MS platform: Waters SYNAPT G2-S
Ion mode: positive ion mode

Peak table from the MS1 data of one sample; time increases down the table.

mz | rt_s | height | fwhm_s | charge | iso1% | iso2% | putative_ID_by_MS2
281.113 | 123 | 5.5e4 | 17 | - | - | - |
395.094 | 123 | 2.5e4 | 24 | 1 | 17 | - |
235.108 | 123 | 2.3e4 | 12 | - | - | - |
133.088 | 123 | 2.1e4 | 16 | - | - | - |
117.071 | 123 | 1.4e4 | 16 | - | - | - |
166.087 | 123 | 1.4e4 | 16 | - | - | - |
403.158 | 123 | 9.2e3 | 12 | - | - | - |
183.113 | 123 | 5.3e3 | 29 | - | - | - |
406.234 | 127 | 1.7e5 | 13 | - | - | - |
429.172 | 127 | 4.1e3 | 13 | - | - | - |
357.116 | 127 | 3.9e3 | 13 | - | - | - |
393.079 | 131 | 3.1e4 | 24 | - | - | - |
147.045 | 131 | 2.2e4 | 22 | - | - | - |
381.116 | 131 | 1.9e4 | 22 | - | - | - |
340.175 | 131 | 1.7e4 | 29 | - | - | - |
197.129 | 131 | 1.6e4 | 17 | - | - | - |
116.071 | 131 | 1.0e4 | 37 | - | - | - |
119.050 | 131 | 7.2e3 | 22 | - | - | - |
179.071 | 131 | 6.7e3 | 20 | - | - | - |
325.126 | 131 | 6.1e3 | 24 | - | - | - |
195.065 | 131 | 5.2e3 | 25 | - | - | - |
229.066 | 131 | 4.1e3 | 29 | - | - | - |
243.134 | 136 | 1.7e5 | 17 | - | - | - |
147.077 | 136 | 3.0e4 | 13 | - | - | - |
263.103 | 136 | 1.4e4 | 20 | - | - | - |
401.142 | 136 | 1.3e4 | 22 | 1 | 22 | - |
245.093 | 136 | 1.1e4 | 25 | - | - | - |
134.061 | 136 | 1.0e4 | 17 | - | - | - |
174.055 | 136 | 1.0e4 | 22 | - | - | - |
102.056 | 136 | 6.0e3 | 17 | - | - | - |
167.107 | 136 | 5.1e3 | 20 | - | - | - |
304.176 | 139 | 1.9e6 | 25 | - | - | - |
130.051 | 139 | 3.3e5 | 13 | 1 | 1 | - |
118.066 | 139 | 2.7e5 | 17 | 1 | 7 | - |
265.118 | 139 | 2.3e5 | 13 | - | - | - | C13H16N2O4 [M+H]+
105.034 | 139 | 8.5e4 | 25 | - | - | - |
177.055 | 139 | 7.4e4 | 20 | 1 | 9 | - |
248.092 | 139 | 5.8e4 | 13 | - | - | - |
136.076 | 139 | 4.7e4 | 13 | - | - | - |
129.067 | 139 | 4.5e4 | 17 | - | - | - |
